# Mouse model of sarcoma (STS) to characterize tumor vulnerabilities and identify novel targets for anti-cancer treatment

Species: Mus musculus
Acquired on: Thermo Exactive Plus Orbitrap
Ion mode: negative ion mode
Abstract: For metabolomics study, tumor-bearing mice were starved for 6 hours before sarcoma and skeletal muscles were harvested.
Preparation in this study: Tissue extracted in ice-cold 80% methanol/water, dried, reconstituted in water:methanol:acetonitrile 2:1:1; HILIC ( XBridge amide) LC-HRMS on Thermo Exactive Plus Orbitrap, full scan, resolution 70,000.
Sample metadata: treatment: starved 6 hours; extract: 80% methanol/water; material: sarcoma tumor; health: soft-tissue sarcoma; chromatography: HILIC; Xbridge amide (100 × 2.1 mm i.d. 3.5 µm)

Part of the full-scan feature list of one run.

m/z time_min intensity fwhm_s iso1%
239.040 8.79 1.1e4 10 -
237.994 8.79 8.4e3 16 -
176.984 8.82 9.3e4 25 -
154.947 8.82 3.3e4 21 -
244.141 8.82 1.2e4 6 -
244.906 8.82 1.1e4 10 -
204.913 8.84 4.8e4 6 -
827.272 8.84 3.9e4 6 -
202.988 8.84 3.0e4 26 -
130.062 8.84 2.5e4 25 -
161.013 8.84 2.3e4 25 -
258.171 8.84 1.8e4 24 -
136.052 8.84 1.1e4 24 -
220.887 8.87 1.9e5 6 -
150.947 8.87 8.9e4 6 -
134.926 8.87 5.7e4 6 -
256.938 8.87 5.3e4 6 -
219.007 8.87 2.3e4 23 -
154.069 8.87 1.6e4 13 -
334.838 8.89 3.7e5 4 -
278.929 8.89 3.6e5 6 -
232.902 8.89 2.1e5 8 -
196.926 8.89 2.1e5 6 -
160.949 8.89 2.0e5 5 -
116.960 8.89 1.5e5 5 -
254.891 8.89 1.5e5 5 -
230.913 8.89 1.4e5 5 -
236.919 8.89 1.3e5 4 -
192.018 8.89 1.2e5 7 -
214.936 8.89 9.3e4 4 -
196.983 8.89 7.9e4 5 -
384.996 8.89 7.1e4 9 -
314.906 8.89 6.9e4 5 -
127.001 8.89 5.7e4 8 -
272.970 8.89 5.0e4 5 -
216.994 8.89 4.6e4 5 -
310.880 8.89 4.0e4 4 -
224.166 8.89 3.6e4 9 -
256.992 8.89 3.4e4 6 -
143.021 8.89 2.8e4 29 -
